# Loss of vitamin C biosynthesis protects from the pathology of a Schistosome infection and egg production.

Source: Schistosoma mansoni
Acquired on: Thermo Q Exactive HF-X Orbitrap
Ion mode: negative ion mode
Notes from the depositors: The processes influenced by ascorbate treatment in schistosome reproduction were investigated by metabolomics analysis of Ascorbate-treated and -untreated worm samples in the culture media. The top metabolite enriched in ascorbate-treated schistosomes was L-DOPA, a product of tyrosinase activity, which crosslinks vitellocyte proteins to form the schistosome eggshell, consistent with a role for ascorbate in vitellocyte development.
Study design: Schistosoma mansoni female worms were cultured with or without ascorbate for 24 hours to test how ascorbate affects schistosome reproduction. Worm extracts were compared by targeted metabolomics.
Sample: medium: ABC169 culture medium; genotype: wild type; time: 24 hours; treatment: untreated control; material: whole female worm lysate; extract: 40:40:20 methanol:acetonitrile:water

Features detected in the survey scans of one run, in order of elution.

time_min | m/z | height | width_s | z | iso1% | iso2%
9.43 | 319.044 | 2.8e5 | 16 | - | - | -
9.43 | 210.008 | 1.7e5 | 11 | - | - | -
9.43 | 368.059 | 1.3e5 | 20 | - | - | -
9.43 | 360.141 | 1.1e5 | 8 | - | - | -
9.45 | 179.014 | 4.0e5 | 14 | - | - | -
9.47 | 164.980 | 5.6e5 | 18 | 1 | 9 | -
9.47 | 225.405 | 1.4e5 | 13 | - | - | -
9.47 | 210.932 | 1.0e5 | 11 | - | - | -
9.49 | 114.056 | 3.0e6 | 7 | - | - | -
9.49 | 237.091 | 5.2e5 | 7 | - | - | -
9.49 | 165.060 | 4.6e5 | 14 | - | - | -
9.49 | 133.005 | 1.8e5 | 9 | - | - | -
9.51 | 132.986 | 9.6e5 | 6 | - | - | -
9.51 | 133.043 | 6.4e5 | 10 | - | - | -
9.51 | 275.022 | 6.1e5 | 6 | - | - | -
9.51 | 71.014 | 4.0e5 | 10 | - | - | -
9.51 | 167.002 | 3.7e5 | 11 | - | - | -
9.51 | 237.988 | 2.2e5 | 18 | - | - | -
9.51 | 308.992 | 1.4e5 | 6 | - | - | -
9.51 | 133.023 | 1.3e5 | 9 | - | - | -
9.51 | 159.066 | 1.2e5 | 91 | - | - | -
9.51 | 274.025 | 1.2e5 | 7 | - | - | -
9.51 | 374.157 | 1.1e5 | 24 | - | - | -
9.53 | 314.965 | 2.2e6 | 22 | - | - | -
9.53 | 302.065 | 2.8e5 | 10 | - | - | -
9.55 | 313.969 | 5.2e5 | 22 | - | - | -
9.55 | 72.993 | 2.1e5 | 15 | - | - | -
9.55 | 316.962 | 1.5e5 | 13 | - | - | -
9.55 | 114.980 | 1.4e5 | 45 | - | - | -
9.57 | 235.992 | 9.2e5 | 13 | - | - | -
9.57 | 315.965 | 2.6e5 | 11 | 1 | 28 | -
9.59 | 144.975 | 1.2e5 | 37 | - | - | -
9.61 | 133.017 | 2.9e5 | 11 | - | - | -
9.61 | 582.251 | 1.8e5 | 18 | - | - | -
9.61 | 248.973 | 1.2e5 | 108 | - | - | -
9.62 | 101.061 | 2.0e6 | 10 | - | - | -
9.62 | 155.004 | 2.4e5 | 9 | - | - | -
9.62 | 154.947 | 2.3e5 | 38 | - | - | -
9.62 | 194.997 | 2.2e5 | 10 | - | - | -
9.62 | 311.001 | 2.1e5 | 8 | - | - | -
